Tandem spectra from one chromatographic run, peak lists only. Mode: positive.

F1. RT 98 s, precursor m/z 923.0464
strong (>30%): 321.932 677.974 789.987
medium (5-30%): 245.935 247.935 250.913 339.933 357.954 433.933 453.951 565.965 566.959 631.099 657.978 676.008 678.964 790.986 915.811

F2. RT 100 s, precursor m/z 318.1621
strong (>30%): 149.059 150.063 318.166
medium (5-30%): 86.099 116.105 131.081 173.058 179.000 181.049 194.093 199.014 218.059 219.122 275.092 278.704 300.134 316.178 316.210

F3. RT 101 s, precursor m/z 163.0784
strong (>30%): 105.034 163.075
medium (5-30%): 106.050 116.975 119.049 134.064 139.045 139.981 143.023 144.028 144.045 149.049 153.027
weak (<5%): 117.981

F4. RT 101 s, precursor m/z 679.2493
strong (>30%): 337.103 365.135
medium (5-30%): 338.111 366.140

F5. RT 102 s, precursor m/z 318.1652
strong (>30%): 149.059 150.064 318.162
medium (5-30%): 86.098 89.026 105.035 106.037 133.024 151.066 173.130 216.037 231.066 241.047 248.064 259.054 270.098 275.087 316.178

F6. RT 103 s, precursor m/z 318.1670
strong (>30%): 149.059 150.064 151.065 316.171
medium (5-30%): 89.023 127.077 152.046 155.074 166.059 167.050 187.064 203.104 210.137 277.130 287.034 289.112 295.994 316.211

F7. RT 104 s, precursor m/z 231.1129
strong (>30%): 158.099 159.101 188.072 214.089 231.116
medium (5-30%): 105.034 130.064 137.110 143.075 144.080 157.084 158.072 168.082 191.064 201.034 209.018 209.060 215.093

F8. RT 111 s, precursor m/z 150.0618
strong (>30%): 105.033 150.062
medium (5-30%): 105.009 106.038 121.115 126.999
weak (<5%): 132.009 146.011

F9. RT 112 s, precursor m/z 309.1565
strong (>30%): 275.093 309.159
medium (5-30%): 171.068 173.055 181.047 225.076 231.066 242.054 280.122 307.163
weak (<5%): 135.040 137.051 226.067 235.079 259.026 260.066 274.050 276.100

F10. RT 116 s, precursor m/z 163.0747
strong (>30%): 105.033 163.074
medium (5-30%): 91.949 105.013 117.051 142.029 151.072
weak (<5%): 97.101 105.068 107.072 117.068 130.029 135.041 135.083 151.035

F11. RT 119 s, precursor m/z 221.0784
strong (>30%): 221.077
medium (5-30%): 118.053 132.044 146.098 151.038 156.071 161.096 165.070 169.137 181.135 185.131 195.048 196.966 197.048 201.047 202.086 210.038 211.141

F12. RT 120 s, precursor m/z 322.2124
strong (>30%): 170.082 322.212
medium (5-30%): 108.083 127.075 130.089 134.096 148.079 153.138 154.095 181.099 191.081 201.117 217.110 227.138 277.143 303.093 314.101 320.212

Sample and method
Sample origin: Homo sapiens
Mass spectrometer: maXis
Study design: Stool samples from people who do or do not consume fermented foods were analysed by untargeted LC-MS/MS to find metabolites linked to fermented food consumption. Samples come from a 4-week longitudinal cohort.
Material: feces
Study: Danone fermentation study
Keywords: fecal, fermentation, fermented foods
MassIVE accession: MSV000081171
